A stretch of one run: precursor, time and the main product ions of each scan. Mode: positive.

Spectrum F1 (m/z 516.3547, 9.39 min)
above 25% of base peak: 89.062; 359.211; 516.356 | below 25%: 97.068; 107.072; 163.110; 165.092; 169.030; 177.166; 181.001; 184.069; 185.009; 187.002; 194.125; 196.929; 205.159; 228.272; 230.994; 261.085; 277.230; 278.014; 287.088; 301.140; 305.239; 308.120; 328.948; 332.847; 359.171; 360.216; 399.203; 417.423; 437.490; 439.236; 449.250; 471.334; 472.328

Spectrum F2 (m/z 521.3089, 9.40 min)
above 25% of base peak: 521.313 | below 25%: 111.016; 116.985; 150.958; 155.029; 155.074; 156.939; 157.089; 164.986; 165.017; 188.000; 205.010; 211.094; 214.938; 259.057; 269.093; 271.131; 272.936; 323.917; 335.985; 357.228; 374.979; 399.259; 399.887; 409.152; 425.823; 438.937; 445.243; 462.819; 473.894; 492.824; 498.492; 503.277; 506.368; 519.208; 519.328

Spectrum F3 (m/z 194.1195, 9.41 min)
above 25% of base peak: 135.044; 151.944; 194.121 | below 25%: 95.052; 100.978; 131.004; 133.087; 137.049; 149.938; 152.097; 152.939; 152.974; 153.138; 154.943; 154.963; 158.934; 160.093; 166.982; 170.945; 173.051; 174.958; 181.008; 182.054

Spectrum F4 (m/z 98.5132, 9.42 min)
above 25% of base peak: 87.006; 96.011 | below 25%: 88.005; 97.012

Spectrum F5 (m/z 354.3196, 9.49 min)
above 25% of base peak: 131.089; 313.296; 331.303; 354.321 | below 25%: 77.005; 77.026; 83.088; 85.049; 85.103; 95.018; 99.068; 117.080; 123.043; 125.028; 148.008; 149.102; 153.094; 160.992; 177.008; 182.959; 186.987; 191.984; 205.095; 209.068; 270.233; 271.938; 273.239; 275.239; 279.154; 283.112; 294.199; 295.161; 295.286; 314.299; 316.881; 332.306

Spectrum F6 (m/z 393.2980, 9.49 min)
above 25% of base peak: 393.297 | below 25%: 80.959; 84.961; 98.975; 102.970; 128.984; 150.895; 156.999; 158.993; 175.909; 179.008; 196.977; 208.818; 211.094; 214.915; 216.939; 221.112; 223.888; 224.956; 225.994; 231.082; 233.158; 310.858; 315.110; 320.302; 333.274; 333.845; 335.222; 347.777; 359.290; 369.029; 370.900; 391.108; 391.221; 391.245; 391.275

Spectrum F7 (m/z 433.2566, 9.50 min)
above 25% of base peak: 433.259 | below 25%: 123.045; 145.054; 154.999; 155.035; 165.969; 171.063; 180.999; 191.059; 196.976; 228.095; 244.117; 276.933; 295.909; 299.100; 301.127; 321.237; 322.991; 323.142; 329.119; 330.927; 334.161; 357.138; 378.196; 381.185; 388.900; 393.276; 410.180; 410.279; 411.322; 413.220; 417.148; 426.252; 427.295; 428.850; 431.219

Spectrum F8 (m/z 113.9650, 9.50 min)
above 25% of base peak: 90.948; 91.004; 113.963 | below 25%: 92.000; 108.961

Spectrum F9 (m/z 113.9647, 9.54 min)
above 25% of base peak: 81.998; 91.002; 92.001; 113.963 | below 25%: 84.962; 85.994; 86.996; 100.016; 100.948; 110.977

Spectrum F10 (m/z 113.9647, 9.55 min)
above 25% of base peak: 90.950; 99.007; 113.965 | below 25%: 77.014; 83.063; 91.002; 92.001; 97.067; 100.010; 101.006; 106.874

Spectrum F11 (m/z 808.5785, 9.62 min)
above 25% of base peak: 184.073; 808.588 | below 25%: 80.950; 87.101; 95.085; 129.051; 166.058; 173.134; 185.076; 188.981; 193.121; 202.943; 207.041; 218.964; 249.134; 276.985; 292.076; 337.206; 371.211; 378.184; 403.791; 405.002; 428.984; 452.801; 509.781; 520.913; 531.172; 721.001; 722.042; 730.668; 733.656; 747.438; 776.777; 799.941; 805.615; 806.572

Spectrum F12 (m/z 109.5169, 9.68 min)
above 25% of base peak: 87.005; 96.011; 97.012 | below 25%: 78.000; 79.001; 79.074; 82.996; 86.010; 88.005; 90.947; 95.983; 98.929; 99.015; 106.018; 107.020

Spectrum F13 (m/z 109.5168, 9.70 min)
above 25% of base peak: 87.006; 96.011 | below 25%: 78.000; 81.072; 82.999; 86.007; 88.005; 89.951; 90.950; 93.001; 95.012; 97.012; 99.013; 99.945; 104.020; 105.009; 105.127

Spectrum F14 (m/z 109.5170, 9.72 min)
above 25% of base peak: 87.005; 96.011 | below 25%: 77.999; 79.057; 81.939; 82.998; 86.009; 88.004; 93.003; 94.935; 95.012; 97.011; 98.017; 98.942; 98.993; 105.016; 106.013; 107.023

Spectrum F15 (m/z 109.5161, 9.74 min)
above 25% of base peak: 87.005; 96.010 | below 25%: 78.000; 80.941; 82.982; 82.998; 83.089; 83.994; 86.008; 88.006; 88.028; 90.904; 97.012; 99.016; 99.948; 105.015; 106.015

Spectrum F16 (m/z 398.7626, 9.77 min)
above 25% of base peak: 337.203 | below 25%: 102.097; 115.962; 154.993; 163.018; 171.032; 184.070; 197.072; 214.977; 220.939; 235.093; 240.164; 243.161; 266.969; 271.120; 277.142; 278.971; 283.121; 283.860; 292.127; 293.047; 306.976; 317.195; 329.048; 338.214; 338.348; 353.966; 353.992; 358.000; 360.228; 373.206; 377.735; 380.409; 384.029; 394.869; 397.202

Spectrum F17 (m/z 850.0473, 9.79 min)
above 25% of base peak: 807.996; 809.002 | below 25%: 93.032; 101.045; 104.105; 181.038; 181.091; 207.027; 226.928; 230.923; 234.963; 245.935; 264.018; 266.922; 343.694; 344.939; 360.739; 362.260; 409.966; 426.491; 436.760; 465.068; 466.737; 477.300; 543.964; 579.978; 635.250; 635.975; 656.021; 657.595; 669.500; 669.778; 684.949; 712.045; 755.309; 807.557

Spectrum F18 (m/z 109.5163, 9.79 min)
above 25% of base peak: 87.006; 96.011; 97.012 | below 25%: 77.020; 77.999; 79.000; 83.999; 86.011; 88.005; 89.020; 89.943; 99.015; 105.011; 106.015

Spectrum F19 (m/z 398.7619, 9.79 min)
above 25% of base peak: 80.947; 86.098; 111.082; 115.041; 136.997; 137.050; 137.134; 139.076; 143.066; 183.935; 208.024; 213.964; 227.094; 234.912; 237.112; 247.138; 253.111; 281.108; 291.934; 319.190; 321.327; 325.978; 328.000; 337.211; 338.208; 338.340; 339.219; 350.654; 351.223; 355.214; 361.301; 378.018; 379.174; 380.314; 381.332; 397.196

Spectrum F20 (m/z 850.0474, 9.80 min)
above 25% of base peak: 807.996; 809.000 | below 25%: 80.948; 123.081; 155.986; 175.989; 176.993; 184.074; 208.034; 210.920; 227.929; 257.965; 313.145; 319.928; 320.870; 320.925; 339.013; 362.049; 388.721; 390.044; 419.235; 419.994; 451.232; 478.349; 479.328; 480.248; 502.323; 503.340; 507.282; 557.131; 638.982; 666.138; 675.994; 769.058; 780.019; 848.339

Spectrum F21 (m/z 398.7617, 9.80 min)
above 25% of base peak: 337.206; 398.759 | below 25%: 86.099; 97.065; 125.008; 136.884; 137.000; 137.097; 159.007; 171.032; 173.991; 177.131; 177.962; 181.054; 182.964; 184.075; 187.083; 195.098; 203.184; 233.908; 273.135; 289.984; 300.797; 306.104; 306.886; 311.290; 319.136; 319.194; 328.929; 332.952; 338.214; 338.338; 351.963; 362.190; 377.008; 379.316

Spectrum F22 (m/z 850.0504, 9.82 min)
above 25% of base peak: 808.003 | below 25%: 95.091; 117.092; 137.997; 164.963; 165.944; 184.076; 185.081; 196.003; 204.893; 230.923; 232.929; 245.013; 246.919; 249.894; 252.906; 258.815; 275.971; 288.157; 293.983; 299.931; 319.941; 330.792; 358.058; 359.940; 383.122; 432.941; 478.330; 502.325; 583.972; 594.043; 675.976; 791.598; 807.816; 809.010; 850.050

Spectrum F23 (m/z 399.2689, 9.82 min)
above 25% of base peak: 115.963; 133.968; 163.014; 319.194; 337.205; 399.271 | below 25%: 80.051; 89.061; 133.064; 160.994; 165.051; 179.105; 180.882; 183.064; 186.960; 198.973; 199.074; 253.070; 257.251; 261.063; 266.000; 279.203; 294.022; 300.950; 316.938; 331.221; 332.207; 335.206; 338.208; 344.676; 348.868; 362.236; 368.274; 369.804; 394.922; 397.225

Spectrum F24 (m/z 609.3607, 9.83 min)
above 25% of base peak: 609.354 | below 25%: 82.072; 153.050; 168.891; 173.950; 175.112; 184.159; 197.073; 199.973; 209.078; 234.963; 237.157; 255.137; 270.935; 271.118; 277.209; 296.967; 318.887; 319.115; 335.296; 337.212; 344.135; 352.899; 357.223; 367.179; 371.095; 395.207; 410.760; 425.793; 478.334; 492.820; 493.830; 506.571; 549.836; 551.201; 554.229

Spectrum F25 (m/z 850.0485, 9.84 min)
above 25% of base peak: 808.002 | below 25%: 153.005; 166.066; 173.132; 224.914; 227.928; 229.102; 229.922; 236.981; 293.924; 299.044; 307.046; 311.150; 315.165; 327.147; 377.026; 384.108; 409.816; 417.896; 460.981; 471.977; 479.339; 513.974; 524.207; 559.834; 602.943; 615.865; 655.986; 675.981; 764.154; 780.555; 793.245; 807.929; 808.093; 808.990; 850.042

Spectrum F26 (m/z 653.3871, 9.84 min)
above 25% of base peak: 653.385 | below 25%: 99.010; 107.022; 139.117; 153.053; 175.025; 180.071; 216.024; 264.053; 281.101; 295.189; 302.818; 303.082; 310.198; 331.133; 334.371; 337.168; 338.019; 349.127; 353.161; 398.175; 401.721; 403.198; 419.089; 420.187; 484.816; 498.322; 505.350; 514.701; 521.859; 549.680; 555.984; 606.144; 616.986; 617.281; 637.520

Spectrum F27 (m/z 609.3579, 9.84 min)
above 25% of base peak: 609.349 | below 25%: 107.052; 135.000; 152.942; 164.916; 193.083; 199.089; 215.891; 279.182; 283.078; 296.832; 331.761; 338.344; 351.073; 353.122; 354.909; 359.181; 384.723; 387.477; 401.094; 409.340; 416.921; 417.175; 437.945; 441.062; 443.331; 455.727; 497.175; 515.167; 516.947; 545.937; 560.437; 575.356; 598.694; 607.302; 607.359

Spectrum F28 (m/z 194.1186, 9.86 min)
above 25% of base peak: 135.043; 194.120 | below 25%: 83.930; 102.023; 107.960; 125.035; 125.961; 126.091; 135.121; 138.064; 140.943; 151.941; 151.980; 152.937; 153.934; 169.965; 170.942

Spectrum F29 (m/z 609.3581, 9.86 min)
above 25% of base peak: 609.360 | below 25%: 87.044; 97.066; 136.046; 146.982; 157.895; 161.002; 164.018; 184.077; 199.096; 207.216; 210.038; 213.025; 279.050; 291.038; 298.928; 340.881; 353.859; 357.174; 369.963; 370.865; 398.754; 433.326; 449.237; 472.694; 497.235; 516.061; 527.771; 532.807; 534.325; 538.294; 541.805; 582.517; 597.850; 604.160; 606.004

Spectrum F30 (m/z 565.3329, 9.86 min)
above 25% of base peak: 565.330 | below 25%: 123.081; 126.969; 154.979; 158.089; 184.036; 184.993; 200.076; 200.958; 221.067; 223.100; 226.967; 232.089; 239.102; 249.031; 275.158; 298.143; 309.124; 310.182; 321.812; 337.209; 365.903; 398.751; 399.086; 400.267; 403.833; 422.108; 424.834; 439.684; 442.034; 451.080; 462.778; 478.327; 495.275; 528.509; 549.231

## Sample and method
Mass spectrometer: maXis 4G
Run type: blank
Title: Nobel twin study blood plasma
Accession: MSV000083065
